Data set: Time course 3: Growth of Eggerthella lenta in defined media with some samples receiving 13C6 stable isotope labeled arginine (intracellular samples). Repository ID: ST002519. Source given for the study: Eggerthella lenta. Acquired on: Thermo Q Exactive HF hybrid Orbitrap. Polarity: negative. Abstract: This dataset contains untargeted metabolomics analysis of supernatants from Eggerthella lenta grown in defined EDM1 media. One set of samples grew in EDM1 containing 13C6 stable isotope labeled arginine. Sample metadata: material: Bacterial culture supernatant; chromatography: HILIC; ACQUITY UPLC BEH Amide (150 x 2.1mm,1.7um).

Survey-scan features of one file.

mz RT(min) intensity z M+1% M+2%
317.9531 8.67 1.8e4 - - -
262.0547 8.67 1.8e4 - - -
137.0353 8.67 1.8e4 - - -
94.9807 8.67 1.6e4 - - -
192.9115 8.67 1.5e4 - - -
119.9075 8.68 2.6e4 - - -
115.8977 8.68 2.4e4 - - -
171.9471 8.68 2.3e4 - - -
135.8948 8.68 2.2e4 - - -
181.9474 8.68 2.0e4 - - -
229.9523 8.68 1.8e4 - - -
162.9400 8.68 1.5e4 - - -
201.9062 8.69 5.0e4 - - -
189.9972 8.69 2.9e4 - - -
174.9562 8.69 2.7e4 - - -
271.9478 8.69 2.4e4 - - -
180.9733 8.69 1.6e4 - - -
194.9059 8.71 2.0e5 - - -
99.9259 8.71 2.0e5 - - -
134.8947 8.71 1.8e5 - - -
213.8800 8.71 1.3e5 - - -
163.8975 8.71 7.8e4 - - -
131.0825 8.71 7.3e4 - - -
220.0077 8.71 7.0e4 - - -
136.8917 8.71 5.9e4 - - -
119.9470 8.71 5.7e4 - - -
177.9032 8.71 5.6e4 - - -
160.9355 8.71 5.0e4 - - -
129.9758 8.71 4.7e4 - - -
223.9087 8.71 4.3e4 - - -
273.8912 8.71 4.3e4 - - -
197.9632 8.71 4.0e4 - - -
164.9571 8.71 2.8e4 - - -
61.9976 8.71 2.5e4 - - -
316.9096 8.71 2.5e4 - - -
171.9319 8.71 2.2e4 - - -
160.8420 8.71 2.2e4 - - -
165.8945 8.71 2.2e4 - - -
116.9061 8.71 2.0e4 - - -
102.9569 8.71 1.8e4 - - -
187.8612 8.71 1.7e4 - - -
146.9998 8.71 1.7e4 - - -
184.9160 8.71 1.7e4 - - -
199.8512 8.71 1.7e4 - - -
144.9433 8.71 1.6e4 - - -
153.8687 8.71 1.5e4 - - -
249.9226 8.71 1.5e4 - - -
212.1339 8.71 1.5e4 - - -
229.9014 8.71 1.5e4 - - -
100.9530 8.71 1.5e4 - - -
144.9561 8.71 1.4e4 - - -
217.9525 8.72 5.6e4 - - -
207.9314 8.72 2.0e4 - - -
196.8949 8.72 2.0e4 - - -
171.9107 8.72 1.9e4 - - -
91.0004 8.72 1.9e4 - - -
379.0564 8.72 1.8e4 - - -
117.9250 8.72 1.6e4 - - -
147.9269 8.72 1.5e4 - - -
259.0661 8.73 6.6e4 - - -
214.0711 8.74 7.1e4 - - -
212.0631 8.74 5.8e4 - - -
114.0559 8.76 1.6e5 - - -
113.0721 8.77 5.6e4 - - -
158.9389 8.78 7.6e4 - - -
71.0135 8.78 7.2e4 - - -
230.0239 8.79 2.1e5 - - -
202.9289 8.79 1.9e5 - - -
98.0248 8.79 1.5e5 - - -
87.5475 8.79 9.3e4 - - -
174.7372 8.80 1.5e5 - - -
173.4438 8.80 1.4e5 - - -
119.0350 8.81 4.9e4 - - -
288.0815 8.83 1.5e5 - - -
68.9958 8.83 6.6e4 - - -
129.0388 8.83 6.6e4 - - -
74.0248 8.83 4.3e4 - - -
121.0043 8.83 4.3e4 - - -
578.1999 8.84 1.4e5 1 24 -
129.9363 8.84 1.3e5 - - -
310.1258 8.84 8.3e4 - - -
387.1405 8.84 6.6e4 - - -
136.0333 8.84 5.3e4 - - -
131.1089 8.85 1.3e5 - - -
142.9289 8.85 4.5e4 - - -
231.8648 8.85 3.2e4 - - -
128.0323 8.85 2.3e4 - - -
490.1126 8.85 2.3e4 - - -
187.8890 8.85 1.5e4 - - -
568.2445 8.86 7.1e4 - - -
163.0249 8.86 2.9e4 - - -
580.2004 8.87 3.9e4 - - -
584.2181 8.87 1.9e4 - - -
359.0282 8.87 1.6e4 - - -
272.0655 8.88 2.4e5 - - -
276.0660 8.88 8.4e4 - - -
174.9262 8.88 6.9e4 - - -
157.9313 8.88 2.6e4 - - -
198.0887 8.88 2.4e4 - - -
501.0808 8.88 1.8e4 - - -
